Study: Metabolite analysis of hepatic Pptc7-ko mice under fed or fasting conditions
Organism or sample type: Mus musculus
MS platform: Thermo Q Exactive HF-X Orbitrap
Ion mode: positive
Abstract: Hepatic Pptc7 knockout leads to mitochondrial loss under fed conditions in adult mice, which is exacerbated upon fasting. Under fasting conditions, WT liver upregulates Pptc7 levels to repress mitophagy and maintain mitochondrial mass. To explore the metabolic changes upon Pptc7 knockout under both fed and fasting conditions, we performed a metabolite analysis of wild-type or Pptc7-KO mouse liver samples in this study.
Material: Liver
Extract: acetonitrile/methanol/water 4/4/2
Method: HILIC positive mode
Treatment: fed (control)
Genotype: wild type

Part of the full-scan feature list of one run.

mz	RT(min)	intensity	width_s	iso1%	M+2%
247.0934	10.98	1.8e6	7	-	-
266.0879	10.98	1.8e6	5	14	-
353.1117	10.98	1.8e6	3	-	-
258.1092	10.98	1.3e6	5	9	-
111.0748	10.98	8.7e5	3	-	-
230.2475	10.98	6.9e5	17	19	-
386.0258	10.98	6.3e5	3	-	-
137.0587	10.98	4.6e5	7	-	-
323.1441	10.98	4.2e5	5	-	-
689.0642	10.98	3.6e5	5	-	-
626.2338	10.98	3.5e5	4	-	-
351.0959	10.99	6.5e5	4	-	-
190.1071	10.99	5.0e5	7	-	-
258.1332	10.99	4.6e5	5	-	-
289.1501	10.99	4.1e5	3	-	-
248.0948	11.00	3.4e6	5	13	-
74.0970	11.00	2.0e6	11	-	-
243.1448	11.00	7.0e5	4	-	-
69.0453	11.00	5.2e5	12	-	-
106.0865	11.01	3.9e6	16	-	-
100.0873	11.01	3.3e6	11	5	-
95.0608	11.01	9.2e5	10	-	-
722.5087	11.01	5.0e5	16	27	41
231.0683	11.01	4.4e5	5	-	-
93.0452	11.01	4.2e5	5	-	-
392.0334	11.01	3.6e5	6	-	-
112.0871	11.01	3.5e5	7	-	-
157.0741	11.02	1.7e6	5	6	-
138.0580	11.02	1.3e6	10	-	-
355.1217	11.02	4.8e5	4	-	-
120.0476	11.02	4.8e5	10	-	-
196.0966	11.02	4.4e5	7	-	-
120.0809	11.02	4.2e5	10	-	-
144.0766	11.02	4.1e5	4	-	-
178.0583	11.02	4.1e5	10	-	-
105.0426	11.03	1.8e6	4	-	-
262.1281	11.03	1.4e6	6	-	-
367.0652	11.03	7.6e5	12	-	-
150.0582	11.03	7.0e5	4	-	-
133.0317	11.03	7.0e5	4	-	-
144.9820	11.04	1.8e6	6	-	-
360.2008	11.04	1.4e6	6	20	-
164.0915	11.04	1.1e6	6	-	-
146.9802	11.04	8.4e5	6	-	-
266.1230	11.04	4.5e5	4	-	-
328.1112	11.04	3.9e5	5	-	-
108.0559	11.05	1.4e6	6	-	-
708.5106	11.05	1.1e6	5	45	12
309.1285	11.05	9.8e5	5	9	-
504.0243	11.05	9.0e5	3	22	-
178.1070	11.05	8.9e5	12	-	-
288.2527	11.05	8.6e5	5	-	-
460.2685	11.05	6.0e5	10	25	-
263.1597	11.05	5.0e5	5	-	-
186.0870	11.05	4.7e5	4	-	-
345.1052	11.05	4.6e5	3	-	-
416.1543	11.05	4.3e5	9	20	-
177.0634	11.05	4.3e5	3	-	-
177.0875	11.05	3.7e5	7	-	-
631.1487	11.06	2.8e6	4	25	6
112.0507	11.06	2.5e6	4	5	-
332.1446	11.06	2.1e6	4	-	-
227.1022	11.06	1.1e6	5	13	-
653.1304	11.06	7.4e5	4	18	-
155.0812	11.06	3.8e5	5	-	-
91.0586	11.06	3.6e5	2	-	-
152.0705	11.06	3.6e5	12	-	-
324.0586	11.07	4.1e6	4	8	-
346.0404	11.07	5.6e5	4	-	-
347.1554	11.08	1.9e6	4	13	-
824.5211	11.08	8.8e5	3	54	-
240.0529	11.08	6.7e5	3	-	-
273.0842	11.08	4.3e5	4	-	-
183.9648	11.08	3.8e5	5	-	-
319.1132	11.08	3.8e5	3	-	-
334.1244	11.08	3.7e5	2	-	-
185.0918	11.09	2.0e6	5	9	-
184.0578	11.09	1.3e6	4	-	-
538.0828	11.09	8.5e5	3	-	-
412.1625	11.09	7.7e5	4	25	-
219.0972	11.09	7.6e5	6	-	-
70.0657	11.09	7.6e5	5	-	-
163.0728	11.09	6.5e5	5	-	-
361.1958	11.09	3.6e5	4	-	-
752.4999	11.10	1.7e6	4	49	14
113.0711	11.10	1.2e6	7	-	-
382.1519	11.10	9.2e5	4	14	-
100.0760	11.10	5.0e5	11	-	-
236.1488	11.10	3.5e5	4	-	-
738.5208	11.11	1.3e6	10	44	-
72.0450	11.11	1.1e6	4	-	-
216.0627	11.11	4.8e5	4	-	-
504.2581	11.11	4.7e5	4	-	-
346.1850	11.11	4.0e5	6	-	-
151.1439	11.12	2.8e6	5	6	-
198.0846	11.12	2.3e6	3	-	-
227.0634	11.12	5.8e5	4	-	-
303.1545	11.12	5.5e5	5	-	-
214.0583	11.12	4.9e5	3	-	-
191.0658	11.12	4.7e5	6	-	-
206.0396	11.12	4.4e5	3	-	-
276.1186	11.14	5.9e5	5	-	-
486.1109	11.14	4.2e5	3	-	-
203.1023	11.15	2.8e6	4	8	-
173.0918	11.15	1.4e6	6	8	-
116.1071	11.15	5.5e5	19	-	-
188.0551	11.15	4.5e5	6	-	-
235.0920	11.15	3.5e5	4	-	-
347.0243	11.16	1.5e6	4	12	-
444.0308	11.16	1.4e6	4	13	-
671.0600	11.16	1.4e6	3	20	-
590.0886	11.16	7.5e5	4	26	-
369.0062	11.16	4.5e5	4	-	-
649.0779	11.17	3.1e6	4	21	-
97.0287	11.17	2.6e6	6	6	-
134.0810	11.17	1.1e6	5	-	-
342.0690	11.17	5.3e5	4	-	-
119.0833	11.18	2.0e6	4	-	-
198.0887	11.18	6.7e5	5	-	-
189.0866	11.18	5.1e5	5	-	-
306.1288	11.18	5.0e5	5	-	-
102.0552	11.18	4.4e5	44	-	-
141.1019	11.18	4.3e5	5	-	-
196.0633	11.18	3.4e5	5	-	-
82.0656	11.19	4.1e6	4	5	-
128.0705	11.19	3.5e6	5	7	-
244.0940	11.19	1.8e6	5	-	-
80.0500	11.19	1.1e6	5	-	-
69.0341	11.19	9.5e5	4	-	-
905.0770	11.19	4.2e5	2	-	-
233.1491	11.20	3.8e6	5	10	-
304.1385	11.20	3.1e6	4	14	-
729.0437	11.20	7.2e5	3	-	-
118.4018	11.20	7.0e5	4	-	-
271.1646	11.20	6.9e5	5	-	-
117.7724	11.20	6.8e5	4	-	-
532.2900	11.20	4.6e5	5	45	-
176.1279	11.20	4.1e5	5	-	-
221.0341	11.20	4.0e5	3	-	-
603.0226	11.21	3.5e6	3	18	-
332.1696	11.21	3.1e6	4	17	-
422.0352	11.21	2.8e6	3	7	-
581.0404	11.21	1.1e6	3	17	-
625.0042	11.21	6.0e5	3	-	-
522.2020	11.21	4.8e5	5	-	-
320.1698	11.21	4.5e5	4	-	-
618.9945	11.21	3.5e5	3	-	-
132.1017	11.22	3.6e6	3	-	-
240.0893	11.23	7.4e5	9	-	-
84.0812	11.23	4.5e5	5	-	-
162.2208	11.24	7.0e5	5	-	-
139.1229	11.24	4.1e5	10	-	-
161.0645	11.24	4.0e5	8	-	-
855.0646	11.25	1.6e6	3	-	-
877.0455	11.25	6.8e5	3	-	-
472.0002	11.25	5.8e5	3	-	-
104.1073	11.26	3.7e6	3	-	-
184.0942	11.26	2.7e6	4	-	-
175.1075	11.26	1.6e6	5	-	-
76.0398	11.26	5.4e5	9	-	-
305.3026	11.26	3.4e5	78	-	-
103.0393	11.27	3.6e6	7	-	-
776.0817	11.27	6.1e5	4	-	-
622.0310	11.27	5.9e5	4	-	-
358.1124	11.27	3.6e5	3	-	-
102.0916	11.28	3.7e6	8	-	-
90.0554	11.28	1.8e6	3	-	-
162.6187	11.28	1.8e6	6	-	-
161.6078	11.28	1.8e6	4	-	-
371.0357	11.28	1.1e6	4	-	-
262.1028	11.28	8.0e5	5	-	-
654.0598	11.28	5.5e5	4	-	-
521.0673	11.29	8.2e5	3	-	-
85.0288	11.30	7.6e5	9	-	-
388.9975	11.30	6.6e5	4	-	-
214.0470	11.30	5.3e5	4	-	-
161.9848	11.30	4.0e5	4	-	-
162.2457	11.31	4.2e6	8	-	-
195.0026	11.31	3.2e6	4	-	-
345.0339	11.31	3.0e6	2	-	-
192.0497	11.31	1.3e6	4	-	-
190.0471	11.31	7.3e5	4	-	-
367.0156	11.31	6.5e5	3	-	-
250.9977	11.31	5.0e5	5	-	-
276.1437	11.31	4.1e5	4	-	-
746.0969	11.32	1.5e6	4	27	-
161.9811	11.32	1.1e6	9	-	-
284.0526	11.32	8.3e5	6	-	-
216.9845	11.32	6.3e5	5	-	-
270.1093	11.32	5.4e5	4	-	-
356.0575	11.32	4.1e5	3	-	-
128.0705	11.33	1.5e6	2	-	-
302.0628	11.33	8.7e5	4	-	-
344.1333	11.33	6.2e5	4	-	-
259.1647	11.33	4.1e5	5	-	-
709.5134	11.33	4.0e5	18	-	-
176.1029	11.33	3.6e5	6	-	-
128.0706	11.35	2.3e6	3	-	-
444.0309	11.35	2.1e6	4	12	-
90.0554	11.35	1.9e6	4	-	-
